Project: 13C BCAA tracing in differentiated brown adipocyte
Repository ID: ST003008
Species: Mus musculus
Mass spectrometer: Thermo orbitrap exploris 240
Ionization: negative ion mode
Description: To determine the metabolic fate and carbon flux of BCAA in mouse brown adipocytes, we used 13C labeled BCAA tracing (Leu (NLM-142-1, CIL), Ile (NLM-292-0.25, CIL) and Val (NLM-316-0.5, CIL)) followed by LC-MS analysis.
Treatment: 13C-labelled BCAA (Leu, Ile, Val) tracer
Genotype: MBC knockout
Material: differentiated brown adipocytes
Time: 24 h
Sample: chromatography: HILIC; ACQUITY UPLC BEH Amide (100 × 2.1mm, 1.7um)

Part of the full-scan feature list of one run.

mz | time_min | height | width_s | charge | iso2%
283.029 | 4.35 | 1.2e5 | 11 | - | -
299.007 | 4.35 | 8.6e4 | 12 | - | -
179.056 | 4.39 | 3.9e5 | 2 | - | -
247.014 | 4.41 | 2.7e5 | 14 | - | -
174.002 | 4.41 | 1.9e5 | 9 | - | -
488.092 | 4.41 | 8.9e4 | 9 | - | -
307.035 | 4.42 | 5.0e5 | 5 | - | -
261.047 | 4.42 | 3.0e5 | 10 | - | -
641.090 | 4.42 | 1.2e5 | 9 | - | -
287.990 | 4.42 | 1.1e5 | 5 | - | -
112.052 | 4.42 | 1.0e5 | 9 | - | -
272.020 | 4.42 | 9.2e4 | 5 | - | -
389.037 | 4.42 | 6.8e4 | 7 | - | -
203.085 | 4.43 | 9.6e5 | 6 | - | -
203.086 | 4.43 | 9.2e5 | 5 | - | -
293.034 | 4.43 | 5.8e5 | 5 | - | -
71.014 | 4.43 | 5.8e5 | 7 | - | -
119.035 | 4.43 | 5.7e5 | 16 | - | -
291.057 | 4.43 | 5.4e5 | 6 | - | -
115.021 | 4.43 | 5.2e5 | 6 | - | -
217.012 | 4.43 | 4.4e5 | 6 | - | -
787.284 | 4.43 | 3.6e5 | 4 | - | -
288.986 | 4.43 | 2.9e5 | 6 | - | -
243.968 | 4.43 | 2.6e5 | 4 | - | -
433.144 | 4.43 | 2.5e5 | 3 | - | -
114.024 | 4.43 | 2.1e5 | 4 | - | -
267.072 | 4.43 | 1.4e5 | 7 | - | -
192.998 | 4.43 | 1.4e5 | 6 | - | -
270.976 | 4.43 | 1.3e5 | 5 | - | -
125.900 | 4.43 | 1.1e5 | 6 | - | -
228.028 | 4.43 | 1.0e5 | 9 | - | -
190.052 | 4.45 | 6.8e5 | 4 | - | -
512.336 | 4.45 | 3.0e5 | 4 | - | -
146.983 | 4.45 | 1.4e5 | 9 | - | -
114.020 | 4.45 | 1.3e5 | 13 | - | -
195.933 | 4.45 | 1.1e5 | 7 | - | -
331.033 | 4.45 | 1.0e5 | 6 | - | -
185.012 | 4.45 | 9.3e4 | 7 | - | -
211.009 | 4.45 | 8.8e4 | 7 | - | -
171.028 | 4.46 | 6.0e5 | 14 | - | -
277.024 | 4.46 | 2.4e5 | 9 | - | -
116.007 | 4.48 | 3.9e5 | 23 | - | -
182.930 | 4.48 | 3.1e5 | 3 | - | -
134.895 | 4.48 | 2.2e5 | 7 | - | -
184.927 | 4.48 | 1.6e5 | 6 | - | -
313.052 | 4.48 | 8.0e4 | 8 | - | -
167.836 | 4.48 | 7.3e4 | 4 | - | -
157.908 | 4.48 | 7.2e4 | 4 | - | -
189.058 | 4.49 | 6.5e5 | 7 | - | -
188.061 | 4.49 | 1.7e5 | 13 | - | -
240.036 | 4.51 | 7.2e4 | 23 | - | -
129.019 | 4.51 | 7.1e4 | 16 | - | -
171.015 | 4.51 | 6.7e4 | 10 | - | -
103.040 | 4.52 | 1.5e5 | 4 | - | -
176.002 | 4.52 | 7.0e4 | 5 | - | -
216.990 | 4.54 | 1.6e5 | 6 | - | -
214.016 | 4.55 | 1.2e5 | 5 | - | -
189.971 | 4.55 | 1.2e5 | 5 | - | -
244.026 | 4.55 | 1.2e5 | 5 | - | -
127.001 | 4.55 | 9.6e4 | 8 | - | -
134.008 | 4.55 | 8.5e4 | 5 | - | -
122.976 | 4.55 | 7.1e4 | 15 | - | -
293.034 | 4.56 | 8.5e5 | 3 | - | -
222.016 | 4.56 | 2.7e5 | 3 | - | -
257.034 | 4.56 | 1.4e5 | 3 | - | -
121.944 | 4.56 | 1.4e5 | 17 | - | -
275.058 | 4.56 | 1.3e5 | 3 | - | -
163.840 | 4.56 | 1.0e5 | 3 | - | -
103.031 | 4.56 | 6.7e4 | 6 | - | -
217.003 | 4.58 | 8.1e5 | 8 | - | -
231.036 | 4.58 | 2.0e5 | 15 | 1 | -
117.056 | 4.58 | 7.2e4 | 11 | - | -
132.013 | 4.59 | 1.0e6 | 5 | - | -
155.002 | 4.59 | 5.3e5 | 6 | - | -
284.063 | 4.59 | 3.0e5 | 8 | - | -
107.053 | 4.59 | 2.0e5 | 3 | - | -
257.044 | 4.59 | 1.5e5 | 6 | 1 | 40
102.028 | 4.59 | 8.1e4 | 21 | - | -
281.060 | 4.60 | 7.3e4 | 4 | - | -
167.049 | 4.62 | 1.5e5 | 3 | - | -
251.075 | 4.62 | 1.1e5 | 17 | - | -
205.071 | 4.63 | 9.9e5 | 3 | - | -
73.030 | 4.63 | 4.6e5 | 12 | - | -
98.025 | 4.63 | 3.9e5 | 7 | - | -
204.075 | 4.63 | 2.1e5 | 3 | - | -
109.058 | 4.63 | 1.3e5 | 3 | - | -
201.058 | 4.63 | 1.2e5 | 3 | - | -
265.043 | 4.63 | 1.1e5 | 4 | - | -
249.065 | 4.63 | 8.7e4 | 3 | - | -
219.067 | 4.63 | 8.7e4 | 3 | - | -
526.166 | 4.65 | 4.3e5 | 5 | 1 | -
202.074 | 4.65 | 2.2e5 | 11 | - | -
296.074 | 4.65 | 9.1e4 | 7 | - | -
119.035 | 4.66 | 3.5e5 | 9 | - | -
129.031 | 4.66 | 7.8e4 | 44 | - | -
124.984 | 4.67 | 1.3e5 | 18 | - | -
101.024 | 4.69 | 7.2e5 | 15 | - | -
111.020 | 4.69 | 3.1e5 | 40 | - | -
597.305 | 4.70 | 1.1e5 | 8 | 1 | -
192.959 | 4.70 | 1.1e5 | 17 | - | -
176.981 | 4.71 | 1.0e5 | 15 | - | -
170.833 | 4.71 | 8.3e4 | 22 | - | -
103.031 | 4.71 | 7.5e4 | 14 | - | -
242.078 | 4.73 | 3.0e5 | 5 | 1 | -
106.050 | 4.73 | 2.2e5 | 3 | - | -
571.290 | 4.73 | 7.7e4 | 6 | 1 | -
134.047 | 4.74 | 1.0e6 | 17 | - | -
204.000 | 4.74 | 8.5e4 | 21 | - | -
243.062 | 4.76 | 1.0e6 | 5 | 1 | -
306.058 | 4.76 | 2.5e5 | 5 | 1 | -
190.072 | 4.76 | 1.3e5 | 6 | - | -
219.978 | 4.76 | 1.2e5 | 23 | - | -
328.040 | 4.76 | 8.8e4 | 4 | - | -
569.274 | 4.76 | 7.0e4 | 6 | 1 | -
155.002 | 4.77 | 5.5e5 | 10 | - | -
197.043 | 4.77 | 4.3e5 | 17 | - | -
299.007 | 4.78 | 1.5e5 | 18 | 1 | -
236.992 | 4.78 | 7.1e4 | 13 | - | -
283.029 | 4.80 | 1.6e5 | 18 | - | -
126.020 | 4.80 | 1.0e5 | 8 | 1 | 10
318.104 | 4.80 | 7.6e4 | 8 | - | -
208.040 | 4.80 | 6.9e4 | 4 | - | -
75.009 | 4.81 | 3.1e5 | 23 | - | -
147.077 | 4.81 | 1.0e5 | 4 | - | -
183.016 | 4.81 | 7.8e4 | 7 | - | -
229.008 | 4.81 | 6.5e4 | 8 | - | -
185.013 | 4.83 | 8.7e5 | 3 | - | -
194.906 | 4.83 | 1.6e5 | 5 | - | -
321.092 | 4.83 | 1.4e5 | 3 | - | -
88.004 | 4.83 | 1.3e5 | 3 | - | -
305.056 | 4.84 | 2.6e5 | 13 | - | -
368.051 | 4.84 | 1.5e5 | 8 | 1 | -
99.006 | 4.84 | 1.0e5 | 13 | - | -
235.954 | 4.84 | 7.8e4 | 8 | - | -
143.991 | 4.87 | 9.9e4 | 17 | - | -
116.973 | 4.88 | 9.0e4 | 24 | - | -
130.051 | 4.90 | 3.1e5 | 8 | - | -
197.043 | 4.91 | 5.2e5 | 20 | - | -
172.958 | 4.91 | 1.3e5 | 62 | - | -
276.066 | 4.91 | 7.6e4 | 15 | - | -
190.072 | 4.94 | 4.1e5 | 3 | 1 | -
119.035 | 4.94 | 3.5e5 | 10 | - | -
341.083 | 4.94 | 6.5e4 | 7 | - | -
87.020 | 4.95 | 7.4e5 | 5 | - | -
160.062 | 4.95 | 2.9e5 | 2 | - | -
306.084 | 4.95 | 2.2e5 | 7 | 1 | 14
150.016 | 4.95 | 1.9e5 | 7 | - | -
204.064 | 4.95 | 1.5e5 | 4 | - | -
162.068 | 4.95 | 1.5e5 | 3 | - | -
103.004 | 4.95 | 8.5e4 | 7 | - | -
275.035 | 4.95 | 7.0e4 | 7 | - | -
282.039 | 4.95 | 6.5e4 | 6 | - | -
147.045 | 4.97 | 6.8e5 | 4 | 1 | -
261.055 | 4.97 | 6.3e5 | 11 | 1 | 11
204.086 | 4.97 | 4.8e5 | 4 | - | -
101.024 | 4.97 | 4.5e5 | 4 | - | -
246.075 | 4.97 | 4.5e5 | 5 | 1 | 4
123.902 | 4.97 | 3.0e5 | 32 | - | -
322.061 | 4.97 | 2.1e5 | 6 | 1 | -
114.936 | 4.97 | 1.9e5 | 16 | - | -
294.040 | 4.97 | 1.5e5 | 7 | 1 | 12
390.143 | 4.97 | 1.4e5 | 3 | - | -
125.900 | 4.97 | 1.2e5 | 14 | - | -
170.109 | 4.97 | 1.2e5 | 3 | - | -
273.067 | 4.97 | 1.1e5 | 7 | - | -
351.132 | 4.97 | 1.1e5 | 3 | - | -
262.049 | 4.97 | 1.1e5 | 5 | 1 | -
224.068 | 4.97 | 1.1e5 | 14 | - | -
336.062 | 4.97 | 1.1e5 | 7 | 1 | -
249.049 | 4.97 | 1.0e5 | 7 | - | -
135.051 | 4.97 | 1.0e5 | 53 | - | -
154.089 | 4.97 | 1.0e5 | 4 | - | -
411.141 | 4.97 | 9.7e4 | 4 | - | -
324.051 | 4.97 | 9.6e4 | 12 | - | -
116.935 | 4.97 | 9.5e4 | 12 | - | -
202.089 | 4.97 | 8.7e4 | 8 | - | -
319.090 | 4.97 | 8.2e4 | 5 | - | -
260.059 | 4.97 | 8.0e4 | 4 | - | -
203.089 | 4.97 | 7.4e4 | 3 | - | -
195.041 | 4.97 | 7.4e4 | 7 | - | -
256.094 | 4.97 | 7.3e4 | 6 | - | -
341.032 | 4.97 | 7.3e4 | 7 | - | -
321.051 | 4.97 | 6.6e4 | 11 | - | -
330.116 | 4.98 | 4.1e5 | 4 | 1 | -
202.073 | 4.98 | 2.5e5 | 7 | - | -
261.041 | 4.98 | 1.8e5 | 4 | - | -
303.097 | 4.98 | 1.4e5 | 4 | - | -
288.060 | 4.98 | 1.4e5 | 4 | - | -
213.052 | 4.98 | 1.2e5 | 7 | 1 | -
189.058 | 4.98 | 1.1e5 | 7 | - | -
254.125 | 4.98 | 1.0e5 | 5 | - | -
222.030 | 4.98 | 8.9e4 | 7 | - | -
202.067 | 4.98 | 8.5e4 | 3 | - | -
183.016 | 4.99 | 1.0e5 | 4 | - | -
256.060 | 5.01 | 5.8e5 | 6 | 1 | 37
94.925 | 5.01 | 6.6e4 | 13 | - | -
163.072 | 5.05 | 7.3e5 | 3 | - | -
155.002 | 5.05 | 6.4e5 | 19 | - | -
101.024 | 5.05 | 4.2e5 | 14 | - | -
383.130 | 5.05 | 4.2e5 | 5 | 1 | -
162.068 | 5.05 | 9.3e4 | 3 | - | -
216.088 | 5.06 | 9.8e5 | 3 | 1 | -
135.104 | 5.06 | 5.9e5 | 4 | - | -
146.046 | 5.06 | 3.2e5 | 3 | - | -
279.084 | 5.06 | 2.8e5 | 3 | - | -
278.119 | 5.06 | 2.4e5 | 6 | 1 | 13
209.949 | 5.06 | 2.2e5 | 5 | 1 | 17
285.094 | 5.06 | 2.0e5 | 5 | 1 | -
294.097 | 5.06 | 2.0e5 | 5 | - | -
356.111 | 5.06 | 1.9e5 | 5 | 1 | 31
282.085 | 5.06 | 1.8e5 | 4 | - | -
179.038 | 5.06 | 1.4e5 | 40 | - | -
170.024 | 5.06 | 1.3e5 | 21 | - | -
170.833 | 5.06 | 1.2e5 | 7 | - | -
136.104 | 5.06 | 1.1e5 | 2 | - | -
258.075 | 5.06 | 9.5e4 | 5 | - | -
212.091 | 5.06 | 8.8e4 | 5 | - | -
208.935 | 5.06 | 8.6e4 | 4 | - | -
86.025 | 5.06 | 7.9e4 | 6 | - | -
252.065 | 5.06 | 7.8e4 | 3 | - | -
125.899 | 5.06 | 7.2e4 | 14 | - | -
168.836 | 5.06 | 6.9e4 | 7 | - | -
136.111 | 5.06 | 6.7e4 | 4 | - | -
232.095 | 5.06 | 6.5e4 | 5 | - | -
242.052 | 5.08 | 9.1e5 | 7 | 1 | -
119.035 | 5.08 | 5.0e5 | 12 | - | -
146.028 | 5.08 | 8.0e4 | 5 | - | -
272.099 | 5.08 | 7.9e4 | 6 | - | -
254.075 | 5.08 | 7.7e4 | 4 | - | -
161.009 | 5.09 | 1.6e5 | 7 | - | -
113.024 | 5.09 | 6.8e4 | 11 | - | -
152.996 | 5.10 | 1.5e5 | 6 | - | -
330.116 | 5.12 | 9.0e5 | 5 | 1 | -
160.062 | 5.12 | 4.2e5 | 4 | 1 | -
303.097 | 5.12 | 3.2e5 | 5 | - | -
305.094 | 5.12 | 9.4e4 | 7 | - | -
88.040 | 5.13 | 5.4e5 | 3 | - | -
218.095 | 5.13 | 4.8e5 | 8 | - | -
398.167 | 5.13 | 3.1e5 | 4 | 1 | -
218.094 | 5.13 | 2.5e5 | 4 | - | -
379.172 | 5.13 | 1.4e5 | 3 | - | -
544.174 | 5.13 | 1.2e5 | 3 | - | -
306.131 | 5.13 | 1.1e5 | 4 | - | -
218.087 | 5.13 | 8.3e4 | 8 | - | -
382.097 | 5.13 | 7.9e4 | 9 | - | -
300.107 | 5.15 | 1.1e6 | 9 | 1 | -
445.200 | 5.15 | 8.5e5 | 3 | 1 | -
218.110 | 5.15 | 6.3e5 | 3 | - | -
332.097 | 5.15 | 5.0e5 | 4 | 1 | -
255.084 | 5.15 | 4.5e5 | 4 | - | -
203.074 | 5.15 | 4.3e5 | 5 | - | -
318.029 | 5.15 | 3.3e5 | 4 | - | -
220.110 | 5.15 | 2.6e5 | 3 | - | -
444.204 | 5.15 | 2.4e5 | 3 | - | -
321.081 | 5.15 | 2.3e5 | 4 | - | -
385.073 | 5.15 | 2.0e5 | 5 | - | -
316.081 | 5.15 | 2.0e5 | 9 | - | -
363.141 | 5.15 | 2.0e5 | 3 | 1 | -
300.094 | 5.15 | 2.0e5 | 9 | - | -
382.109 | 5.15 | 1.8e5 | 9 | - | -
244.100 | 5.15 | 1.8e5 | 4 | - | -
475.170 | 5.15 | 1.7e5 | 3 | - | -
435.198 | 5.15 | 1.5e5 | 3 | - | -
257.081 | 5.15 | 1.4e5 | 4 | - | -
535.182 | 5.15 | 1.3e5 | 3 | - | -
298.030 | 5.15 | 1.2e5 | 5 | - | -
319.055 | 5.15 | 1.2e5 | 5 | - | -
541.199 | 5.15 | 1.2e5 | 3 | - | -
360.115 | 5.15 | 1.1e5 | 8 | - | -
218.091 | 5.15 | 1.1e5 | 8 | - | -
221.111 | 5.15 | 1.0e5 | 3 | - | -
678.293 | 5.15 | 9.8e4 | 5 | - | -
517.155 | 5.15 | 9.5e4 | 3 | - | -
201.071 | 5.15 | 8.9e4 | 5 | - | -
522.179 | 5.15 | 8.6e4 | 6 | - | -
538.157 | 5.15 | 8.2e4 | 3 | - | -
398.083 | 5.15 | 7.7e4 | 8 | - | -
129.056 | 5.15 | 7.4e4 | 59 | - | -
316.072 | 5.15 | 7.1e4 | 9 | - | -
458.096 | 5.16 | 8.6e4 | 9 | - | -
194.046 | 5.16 | 8.5e4 | 7 | - | -
242.078 | 5.16 | 7.6e4 | 13 | - | -
94.005 | 5.16 | 6.9e4 | 67 | - | -
75.009 | 5.17 | 4.2e5 | 21 | - | -
245.043 | 5.17 | 3.2e5 | 6 | - | -
247.040 | 5.17 | 1.1e5 | 6 | - | -
272.062 | 5.19 | 7.8e5 | 4 | - | -
205.072 | 5.19 | 7.9e4 | 5 | - | -
209.067 | 5.19 | 6.9e4 | 6 | - | -
428.177 | 5.20 | 2.2e5 | 8 | - | -
157.123 | 5.20 | 1.2e5 | 117 | - | -
322.077 | 5.21 | 9.3e5 | 4 | 1 | -
155.002 | 5.21 | 7.5e5 | 11 | - | -
276.062 | 5.21 | 7.3e5 | 3 | 1 | 30
134.895 | 5.21 | 1.6e5 | 3 | - | -
364.124 | 5.21 | 1.6e5 | 4 | - | -
282.097 | 5.21 | 1.6e5 | 4 | - | -
292.036 | 5.21 | 1.4e5 | 3 | - | -
517.155 | 5.21 | 1.2e5 | 3 | - | -
202.095 | 5.21 | 1.1e5 | 4 | - | -
202.090 | 5.21 | 1.0e5 | 11 | - | -
86.000 | 5.21 | 7.2e4 | 84 | - | -
445.200 | 5.23 | 7.3e5 | 4 | 1 | -
202.084 | 5.23 | 7.3e5 | 3 | - | -
119.035 | 5.23 | 5.5e5 | 5 | - | -
160.061 | 5.23 | 3.6e5 | 2 | 1 | 11
202.087 | 5.23 | 3.5e5 | 5 | - | -
219.101 | 5.23 | 3.5e5 | 4 | - | -
187.042 | 5.23 | 2.5e5 | 5 | - | -
203.086 | 5.23 | 2.3e5 | 10 | - | -
376.092 | 5.23 | 2.1e5 | 9 | - | -
444.204 | 5.23 | 2.0e5 | 2 | - | -
244.100 | 5.23 | 2.0e5 | 3 | - | -
203.087 | 5.23 | 1.9e5 | 5 | - | -
202.089 | 5.23 | 1.8e5 | 5 | - | -
179.038 | 5.23 | 1.7e5 | 7 | - | -
146.082 | 5.23 | 1.4e5 | 4 | - | -
281.089 | 5.23 | 1.4e5 | 7 | - | -
379.172 | 5.23 | 1.2e5 | 3 | - | -
372.177 | 5.23 | 1.1e5 | 3 | - | -
132.868 | 5.23 | 8.6e4 | 6 | - | -
135.104 | 5.24 | 8.8e5 | 4 | 1 | 7
294.097 | 5.24 | 2.7e5 | 5 | - | -
308.056 | 5.24 | 1.7e5 | 15 | - | -
100.004 | 5.24 | 1.2e5 | 50 | - | -
164.021 | 5.24 | 1.2e5 | 23 | - | -
139.026 | 5.24 | 1.1e5 | 3 | - | -
152.996 | 5.24 | 8.5e4 | 4 | - | -
234.084 | 5.24 | 6.7e4 | 3 | - | -
222.135 | 5.26 | 6.1e5 | 3 | - | -
278.119 | 5.26 | 3.1e5 | 5 | 1 | 12
216.088 | 5.26 | 2.2e5 | 3 | - | -
376.100 | 5.26 | 1.1e5 | 4 | - | -
360.122 | 5.26 | 8.7e4 | 7 | - | -
318.104 | 5.26 | 7.4e4 | 3 | - | -
197.043 | 5.28 | 4.2e5 | 21 | - | -
219.978 | 5.28 | 1.4e5 | 19 | - | -
204.000 | 5.28 | 6.8e4 | 18 | - | -
92.034 | 5.30 | 8.8e5 | 4 | - | -
283.078 | 5.30 | 7.6e5 | 6 | 1 | 5
171.027 | 5.30 | 9.1e4 | 5 | - | -
247.014 | 5.30 | 7.5e4 | 4 | - | -
256.060 | 5.31 | 1.7e5 | 8 | 1 | -
192.959 | 5.31 | 1.0e5 | 15 | - | -
176.981 | 5.31 | 7.2e4 | 24 | - | -
307.112 | 5.33 | 3.9e5 | 4 | 1 | -
351.102 | 5.33 | 2.9e5 | 5 | 1 | -
124.984 | 5.33 | 2.4e5 | 3 | - | -
119.947 | 5.33 | 2.1e5 | 10 | - | -
179.038 | 5.33 | 1.4e5 | 13 | - | -
306.077 | 5.33 | 1.3e5 | 4 | - | -
357.048 | 5.33 | 6.9e4 | 5 | - | -
335.067 | 5.34 | 2.0e5 | 8 | 1 | -
185.013 | 5.34 | 1.7e5 | 4 | - | -
354.074 | 5.34 | 1.1e5 | 6 | - | -
238.083 | 5.34 | 9.7e4 | 5 | - | -
202.029 | 5.34 | 8.5e4 | 37 | - | -
372.058 | 5.37 | 7.7e4 | 4 | - | -
155.002 | 5.38 | 5.9e5 | 8 | - | -
230.047 | 5.38 | 2.7e5 | 4 | - | -
306.033 | 5.38 | 2.1e5 | 4 | - | -
233.021 | 5.38 | 2.0e5 | 4 | - | -
290.056 | 5.38 | 1.9e5 | 4 | - | -
144.030 | 5.38 | 1.6e5 | 20 | 1 | -
388.036 | 5.38 | 8.0e4 | 5 | - | -
146.046 | 5.40 | 1.4e5 | 5 | - | -
296.099 | 5.40 | 1.4e5 | 4 | - | -
227.067 | 5.40 | 1.1e5 | 7 | 1 | -
279.106 | 5.40 | 6.6e4 | 4 | - | -
355.073 | 5.41 | 4.2e5 | 5 | 1 | -
396.087 | 5.41 | 2.5e5 | 5 | 1 | -
431.059 | 5.41 | 1.2e5 | 5 | 1 | -
139.026 | 5.41 | 1.1e5 | 7 | - | -
418.069 | 5.41 | 1.0e5 | 5 | - | -
415.082 | 5.41 | 9.7e4 | 4 | 1 | -
437.076 | 5.41 | 8.8e4 | 4 | - | -
371.046 | 5.41 | 7.9e4 | 4 | - | -
667.191 | 5.41 | 7.0e4 | 3 | - | -
92.034 | 5.42 | 1.0e6 | 4 | - | -
91.031 | 5.42 | 1.7e5 | 6 | - | -
88.004 | 5.42 | 1.4e5 | 13 | - | -
247.014 | 5.42 | 9.1e4 | 4 | - | -
359.014 | 5.45 | 1.0e5 | 18 | 1 | 15
374.992 | 5.45 | 6.6e4 | 17 | - | -
299.006 | 5.47 | 2.5e5 | 19 | - | -
283.029 | 5.47 | 2.0e5 | 19 | 1 | -
174.992 | 5.47 | 1.9e5 | 19 | - | -
102.020 | 5.47 | 1.4e5 | 8 | - | -
143.991 | 5.47 | 9.9e4 | 18 | - | -
223.020 | 5.47 | 9.4e4 | 27 | - | -
381.009 | 5.47 | 7.4e4 | 8 | - | -
365.031 | 5.47 | 6.9e4 | 10 | - | -
234.976 | 5.47 | 6.8e4 | 20 | - | -
137.036 | 5.47 | 6.6e4 | 6 | - | -
203.023 | 5.49 | 2.0e5 | 38 | - | -
351.102 | 5.51 | 9.3e5 | 3 | 1 | -
373.084 | 5.51 | 6.0e5 | 3 | 1 | -
229.135 | 5.51 | 4.2e5 | 3 | 1 | -
414.097 | 5.51 | 2.4e5 | 3 | - | -
449.070 | 5.51 | 2.1e5 | 3 | - | -
